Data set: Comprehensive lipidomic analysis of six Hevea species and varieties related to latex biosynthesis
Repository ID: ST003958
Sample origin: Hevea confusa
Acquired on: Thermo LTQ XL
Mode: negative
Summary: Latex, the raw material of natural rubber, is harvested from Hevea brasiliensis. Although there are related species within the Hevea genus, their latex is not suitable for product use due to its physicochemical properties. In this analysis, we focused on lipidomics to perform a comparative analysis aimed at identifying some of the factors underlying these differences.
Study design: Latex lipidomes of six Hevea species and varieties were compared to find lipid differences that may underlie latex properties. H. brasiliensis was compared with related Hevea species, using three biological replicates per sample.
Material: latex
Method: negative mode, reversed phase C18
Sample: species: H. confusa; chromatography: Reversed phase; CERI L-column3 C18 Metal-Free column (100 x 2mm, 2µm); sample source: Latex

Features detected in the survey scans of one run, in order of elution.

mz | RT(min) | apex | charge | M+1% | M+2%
250.1 | 0.35 | 2.1e3 | - | - | -
387.0 | 0.38 | 3.3e3 | - | - | -
544.1 | 0.49 | 2.6e3 | - | - | -
233.2 | 0.60 | 9.9e3 | - | - | -
250.1 | 0.69 | 3.3e3 | - | - | -
215.4 | 0.76 | 1.2e3 | - | - | -
250.1 | 0.80 | 2.4e3 | - | - | -
249.1 | 0.92 | 1.4e4 | - | - | -
387.0 | 1.00 | 2.3e3 | - | - | -
1129.3 | 1.06 | 7.7e3 | - | - | -
233.2 | 1.13 | 5.2e3 | - | - | -
501.1 | 1.21 | 1.3e4 | 1 | 28 | -
250.2 | 1.36 | 2.9e3 | - | - | -
1262.7 | 1.44 | 2.5e3 | - | - | -
1146.0 | 1.46 | 2.4e3 | - | - | -
544.1 | 1.55 | 2.3e3 | - | - | -
233.2 | 1.59 | 6.9e3 | - | - | -
250.1 | 1.59 | 3.0e3 | - | - | -
1190.6 | 1.61 | 2.3e3 | - | - | -
249.1 | 1.63 | 1.4e4 | - | - | -
233.2 | 1.66 | 6.1e3 | - | - | -
1146.0 | 1.70 | 2.7e3 | - | - | -
543.1 | 1.75 | 7.9e3 | - | - | -
233.2 | 1.85 | 8.5e3 | - | - | -
1146.0 | 1.89 | 2.6e3 | - | - | -
544.1 | 1.99 | 2.0e3 | - | - | -
1262.7 | 2.03 | 2.1e3 | - | - | -
543.1 | 2.20 | 9.2e3 | - | - | -
250.2 | 2.24 | 3.9e3 | - | - | -
1146.0 | 2.31 | 3.0e3 | - | - | -
880.4 | 2.32 | 2.2e3 | - | - | -
233.2 | 2.36 | 7.2e3 | - | - | -
501.1 | 2.37 | 7.5e3 | - | - | -
425.1 | 2.40 | 4.0e3 | - | - | -
250.1 | 2.52 | 2.3e3 | - | - | -
327.9 | 2.62 | 1.4e3 | - | - | -
641.1 | 2.71 | 1.3e4 | - | - | -
249.1 | 2.84 | 1.5e4 | - | - | -
529.2 | 2.87 | 2.3e3 | - | - | -
544.1 | 2.90 | 2.2e3 | - | - | -
1262.7 | 3.05 | 2.1e3 | - | - | -
1146.0 | 3.15 | 2.6e3 | - | - | -
543.1 | 3.28 | 8.5e3 | - | - | -
249.1 | 3.33 | 1.5e4 | - | - | -
233.2 | 3.33 | 7.5e3 | - | - | -
544.1 | 3.36 | 3.3e3 | - | - | -
880.4 | 3.39 | 2.0e3 | - | - | -
211.0 | 3.64 | 1.6e3 | - | - | -
543.1 | 3.68 | 7.6e3 | - | - | -
226.8 | 3.69 | 1.4e3 | - | - | -
233.2 | 3.77 | 7.3e3 | - | - | -
1129.3 | 3.79 | 7.4e3 | - | - | -
543.1 | 3.82 | 9.0e3 | - | - | -
214.8 | 3.87 | 1.4e3 | - | - | -
1122.3 | 3.96 | 3.2e3 | - | - | -
250.1 | 4.16 | 2.5e3 | - | - | -
543.1 | 4.19 | 8.0e3 | - | - | -
233.2 | 4.19 | 7.0e3 | - | - | -
1190.6 | 4.22 | 2.1e3 | - | - | -
1129.3 | 4.24 | 7.0e3 | - | - | -
1262.7 | 4.24 | 2.6e3 | - | - | -
249.1 | 4.47 | 1.5e4 | - | - | -
1146.0 | 4.48 | 2.5e3 | - | - | -
205.3 | 4.52 | 1.2e3 | - | - | -
544.1 | 4.62 | 2.5e3 | - | - | -
880.4 | 4.75 | 2.2e3 | - | - | -
387.0 | 4.76 | 1.8e3 | - | - | -
233.2 | 4.79 | 6.9e3 | - | - | -
642.1 | 4.79 | 5.0e3 | - | - | -
1122.3 | 4.80 | 3.2e3 | - | - | -
249.1 | 4.82 | 1.5e4 | - | - | -
543.1 | 4.82 | 8.7e3 | 1 | 33 | -
425.1 | 4.85 | 2.2e3 | - | - | -
249.1 | 4.87 | 1.6e4 | - | - | -
233.2 | 5.18 | 6.2e3 | - | - | -
1146.0 | 5.19 | 2.7e3 | - | - | -
233.2 | 5.26 | 7.9e3 | - | - | -
543.1 | 5.33 | 8.5e3 | - | - | -
1190.6 | 5.35 | 2.3e3 | - | - | -
544.1 | 5.42 | 3.0e3 | - | - | -
250.2 | 5.57 | 2.6e3 | - | - | -
1146.0 | 5.57 | 2.6e3 | - | - | -
387.0 | 5.63 | 2.2e3 | - | - | -
1129.3 | 5.76 | 6.9e3 | - | - | -
1262.7 | 5.88 | 2.7e3 | - | - | -
880.4 | 5.94 | 2.1e3 | - | - | -
543.1 | 5.99 | 8.2e3 | - | - | -
250.2 | 6.07 | 2.2e3 | - | - | -
642.1 | 6.10 | 4.4e3 | - | - | -
544.0 | 6.20 | 2.1e3 | - | - | -
249.1 | 6.22 | 1.2e4 | 1 | 24 | -
233.2 | 6.22 | 8.2e3 | - | - | -
249.1 | 6.38 | 1.3e4 | - | - | -
593.2 | 6.40 | 2.3e3 | - | - | -
880.4 | 6.52 | 2.1e3 | - | - | -
1129.3 | 6.55 | 7.1e3 | - | - | -
311.1 | 6.74 | 1.9e3 | - | - | -
1129.3 | 6.81 | 7.7e3 | - | - | -
250.2 | 6.83 | 2.7e3 | - | - | -
1146.0 | 6.86 | 2.8e3 | - | - | -
